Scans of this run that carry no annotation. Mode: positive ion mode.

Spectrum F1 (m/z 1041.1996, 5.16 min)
VS above 50% of base peak: [632.4132	632.9119	633.4160	836.5576	837.0630]
S 15-50%: [373.2680	391.2809	392.2818	431.2732	837.5647	838.0684	838.5575]
M 4-15%: [432.2747	618.2339	632.3485	633.9210	817.5807	839.5565	840.5679	861.5558	862.5660	944.5136]

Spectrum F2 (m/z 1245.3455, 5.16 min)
VS above 50% of base peak: [426.3192	839.5630]
S 15-50%: [391.2862	427.3196	431.2736	817.5812	836.5585	837.0609	837.5588	840.5643]
M 4-15%: [373.2680	392.2861	432.2834	818.5843	819.5919	841.5750]
W below 4%: [428.3294	632.4141	834.6056	838.0885	839.4454]

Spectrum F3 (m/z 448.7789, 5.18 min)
VS above 50% of base peak: [355.2602	447.2375]
S 15-50%: [356.2657	429.2340]
M 4-15%: [105.0726	109.1055	135.1206	145.1038	149.1342	159.1203	163.1150	173.1330	193.1249	195.1351	216.1108	255.2081	337.2420	373.2735	374.2742	411.2261	430.2308	446.2684]

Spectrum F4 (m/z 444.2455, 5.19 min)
VS above 50% of base peak: [138.0935]
S 15-50%: [122.0639	140.1089	251.1773]
M 4-15%: [118.0740	118.0887	120.0827	126.0599	130.0548	135.1191	139.0955	170.1022	207.1486	216.1061	228.0465	253.1881	279.1690	400.2262	411.2170]
W below 4%: [87.1043	146.0987	177.0647]

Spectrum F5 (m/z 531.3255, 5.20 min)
VS above 50% of base peak: [465.2567	531.3274]
S 15-50%: [447.2378	483.2585	529.3067]
M 4-15%: [93.0744	129.0727	133.0678	145.0325	159.0947	313.2044	363.2476	377.2021	381.3362	411.2139	411.2467	429.2388	432.2690	466.2513	484.2690	493.2455	513.3317]

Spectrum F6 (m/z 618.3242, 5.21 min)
VS above 50% of base peak: [148.0058	540.0065]
S 15-50%: [120.0833	130.0682	200.1418	215.1162	227.1501	328.1978	356.1885	393.9656	395.2553	411.2529	415.9657	455.9827	475.9929	477.9894	484.2472	502.2508	520.2753	521.2824	536.2535	558.0170]

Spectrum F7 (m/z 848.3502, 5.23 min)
VS above 50% of base peak: [120.0848]
S 15-50%: [101.0750	807.9991]
M 4-15%: [86.1022	103.0625	104.0563	105.0609	121.0897	129.1063	199.1084	267.1520	366.3282	412.2436	513.2696	659.7139	684.7888	744.8470	758.9816	789.6420	811.0132	842.3356	848.3601]

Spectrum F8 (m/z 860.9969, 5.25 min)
VS above 50% of base peak: [861.0092]
S 15-50%: [120.0831	172.0763	846.6721	856.0150	857.3309]
M 4-15%: [80.9563	267.1337	431.2753	453.2417	489.3020	775.6376	812.6555	826.2816	833.9578	845.6836	846.3524	847.9961	850.6926	852.0070	854.9785	855.3438]

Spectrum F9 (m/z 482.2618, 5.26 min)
VS above 50% of base peak: [176.1088]
S 15-50%: [158.0998	177.1087	188.1425	289.1904]
M 4-15%: [86.0962	120.0826	126.1324	130.0691	132.0857	137.0609	143.0852	145.1081	152.1063	159.1003	160.0775	189.1479	205.1307	245.1654	279.1602	290.1907	335.1905]

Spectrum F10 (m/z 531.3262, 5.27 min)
VS above 50% of base peak: [531.3284]
S 15-50%: [447.2369	465.2513	529.3109]
M 4-15%: [95.0883	109.1113	143.0278	148.0050	177.1665	184.0617	213.0948	293.2065	320.1377	355.2524	429.2199	447.7700	466.2519	483.2639	514.2440]
W below 4%: [133.0960	217.0946	315.0561]

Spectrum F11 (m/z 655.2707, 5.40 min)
VS above 50% of base peak: [655.2709]
S 15-50%: [177.0548	542.2417]
M 4-15%: [170.0609	174.0540	179.0601	210.0928	213.0975	300.1387	312.1454	323.1369	333.1102	355.2621	383.2394	409.1105	502.2612	536.2629	537.2331	538.2270	540.2267	543.2513	558.2430]

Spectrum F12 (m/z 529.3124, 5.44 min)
VS above 50% of base peak: [273.1961	529.3137]
S 15-50%: [160.1110	274.1945	301.1901	335.1905]
M 4-15%: [129.0759	156.0298	208.0791	211.0657	225.1145	353.1974	355.2077	359.2005	366.3128	383.2081	432.2729	513.2952	518.2256	526.2969	527.2715	527.3115]

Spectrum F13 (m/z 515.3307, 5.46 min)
VS above 50% of base peak: [515.3308]
S 15-50%: [195.1006]
M 4-15%: [160.1283	214.0344	393.1257	431.2393	449.2615	467.2757	512.3428	513.3262	513.3541]
W below 4%: [131.0926	161.1323	173.0977	177.0587	180.1131	191.1303	202.0255	209.1321	257.1957	350.2312	371.2475]

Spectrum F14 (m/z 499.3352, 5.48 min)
VS above 50% of base peak: [499.3351]
S 15-50%: [147.1156	210.0929	497.3218]
M 4-15%: [95.0909	116.0768	130.0671	157.1039	169.0820	170.1024	225.1138	243.1783	275.1935	333.1455	353.1987	404.1582	413.2722	420.2464	462.2801	464.2889	479.2835	482.3242]

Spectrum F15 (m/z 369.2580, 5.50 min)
VS above 50% of base peak: [369.2607]
M 4-15%: [97.1054	103.0575	115.0544	130.0591	131.0923	141.0475	147.1194	161.1319	164.1218	177.0336	184.0383	191.0416	201.0040	204.0290	205.0685	223.0820	237.1015	267.9482	276.0945	306.8621	321.2038]

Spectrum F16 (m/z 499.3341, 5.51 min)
VS above 50% of base peak: [499.3360]
M 4-15%: [126.0257	162.0570	191.1044	208.0593	209.1139	225.1115	313.2160	413.2668	414.2674	462.2703	497.3175]
W below 4%: [95.0898	109.1066	147.0837	163.0623	205.0831	237.1547	283.1085	331.1274	479.3235	482.3359]

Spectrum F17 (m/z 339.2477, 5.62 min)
VS above 50% of base peak: [180.1027]
S 15-50%: [120.0839	181.1048	206.0484	224.0607	240.0549	242.0681]
M 4-15%: [93.0776	106.0720	121.0916	124.0790	138.0973	188.0693	196.0635	198.0358	204.0332	214.0741	222.0433	238.0435	258.0649	337.2075	339.2474]

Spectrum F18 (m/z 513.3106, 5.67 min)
VS above 50% of base peak: [180.1027	513.3141]
S 15-50%: [124.0786	225.1083	367.1503]
M 4-15%: [181.1079	226.1145	242.0667	282.0304	303.1697	328.1861	329.1180	331.1329	347.1253	348.1279	365.1345	368.1524	427.2396	429.2515	465.2487	495.3058	511.3030]

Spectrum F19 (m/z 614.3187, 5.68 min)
VS above 50% of base peak: [313.1502	325.1505]
S 15-50%: [180.1045	202.0882	315.1655	327.1649	462.2650]
M 4-15%: [181.1074	208.0588	224.0528	303.1685	304.1744	314.1526	326.1519	357.2741	463.2648	480.2712	481.2773	490.2282	498.2849	516.3002	520.2770]

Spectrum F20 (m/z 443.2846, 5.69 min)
VS above 50% of base peak: [443.2871]
S 15-50%: [441.2806]
M 4-15%: [91.0603	121.1034	149.0623	149.0765	149.1307	156.1137	159.1188	161.1332	164.1523	175.1535	182.1220	187.1140	217.1921	227.1465	228.1062	283.1468	328.1061	335.1923	337.2198	385.1705]

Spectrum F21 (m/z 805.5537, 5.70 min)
VS above 50% of base peak: [413.2638	415.2769]
S 15-50%: [414.2684	416.2851]
M 4-15%: [99.0468	147.0374	160.1259	180.1043	261.1705	306.2736	315.2297	329.1629	333.2375	357.2767	369.2567	379.2842	411.2466	413.1986	592.2466	803.3712]
W below 4%: [264.2440	409.2577]

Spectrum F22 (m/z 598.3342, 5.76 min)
VS above 50% of base peak: [180.1023]
S 15-50%: [162.0560	190.0506	208.0618	303.1677	337.2506	462.2647]
M 4-15%: [163.0601	181.1053	185.1357	191.0513	209.0639	209.1341	227.1411	295.1974	305.1877	310.2676	319.2426	338.2509	355.2629	463.2628	470.2596]

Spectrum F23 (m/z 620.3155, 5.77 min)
VS above 50% of base peak: [230.0419]
S 15-50%: [540.0047	620.3174]
M 4-15%: [148.0068	202.0840	203.0840	231.0449	313.1537	315.1689	326.1487	337.2303	357.2744	395.2539	411.9763	413.2628	476.0019	477.9961	484.2490	502.2509	520.2662	558.0140	618.3033]

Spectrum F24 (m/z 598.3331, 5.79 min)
VS above 50% of base peak: [162.0569	208.0612]
S 15-50%: [180.1039	190.0505]
M 4-15%: [126.0263	181.1067	191.0533	209.0645	227.1424	303.1713	337.2489	462.2631]
W below 4%: [163.0628	319.2463	353.1992	355.2665]

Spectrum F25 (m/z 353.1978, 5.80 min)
VS above 50% of base peak: [353.1958]
S 15-50%: [177.0521	213.0840	217.0784	231.0923	335.1859]
M 4-15%: [95.0875	131.0896	169.0487	187.0655	191.0587	193.0802	199.0599	219.0914	243.1251	247.0895	247.1335	261.1038	275.1159	323.1869	336.1889	351.1841]

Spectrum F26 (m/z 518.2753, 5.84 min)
VS above 50% of base peak: [413.2365	431.2460	449.2552	467.2669]
S 15-50%: [414.2379	432.2504	450.2619	515.3279]
M 4-15%: [110.1108	121.1113	148.0044	180.1052	209.0718	226.0840	317.1335	353.1776	447.2365	465.2615	466.2424	468.2707	496.2566	516.3356]

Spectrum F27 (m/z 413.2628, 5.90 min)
VS above 50% of base peak: [413.2632]
M 4-15%: [95.0891	107.0896	109.1067	121.0999	135.1147	150.1444	157.1024	159.1174	163.1123	170.0653	173.1353	191.1842	201.1621	284.0794	397.3008]
W below 4%: [103.1067	193.1225	237.1664	259.0753	261.1819	411.2618]

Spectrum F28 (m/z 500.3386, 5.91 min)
VS above 50% of base peak: [497.3226	500.3348]
S 15-50%: [109.1036	166.1009	177.0538	203.1409	311.1319	337.2428	413.2509	498.3311]
M 4-15%: [93.0768	104.0581	105.0721	119.0881	126.0271	130.0528	187.1487	237.0543	241.2012	305.8195	321.2679	455.2731]

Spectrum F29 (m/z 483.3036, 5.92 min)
VS above 50% of base peak: [483.3046]
S 15-50%: [228.0473]
M 4-15%: [116.0729	120.0824	209.1181	229.0547	256.0432	274.0529	335.1938	341.1313	353.1966	435.2480	481.2828]
W below 4%: [93.0756	123.1174	135.1225	180.1423	199.1488	201.0484	322.2743	333.2273	465.2996]

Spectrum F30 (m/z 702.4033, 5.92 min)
VS above 50% of base peak: [333.1803]
S 15-50%: [334.1816	474.2591]
M 4-15%: [116.0736	227.1748	229.1554	297.1583	335.1863	360.1920	428.2470	446.2636	644.0096]
W below 4%: [230.1570	287.1750	413.2656	587.3397]

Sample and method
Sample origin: Mus musculus
Mass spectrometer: maXis 4G
Study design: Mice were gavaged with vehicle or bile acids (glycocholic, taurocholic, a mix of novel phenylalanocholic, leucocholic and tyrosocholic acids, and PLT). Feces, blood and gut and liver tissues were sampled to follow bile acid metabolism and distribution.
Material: feces
Extract: methanol-water (7:3)
Treatment: taurocholic acid gavage
Time: time point 1
Data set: Bile acids gavage experiment
Keywords: bile acids, mice
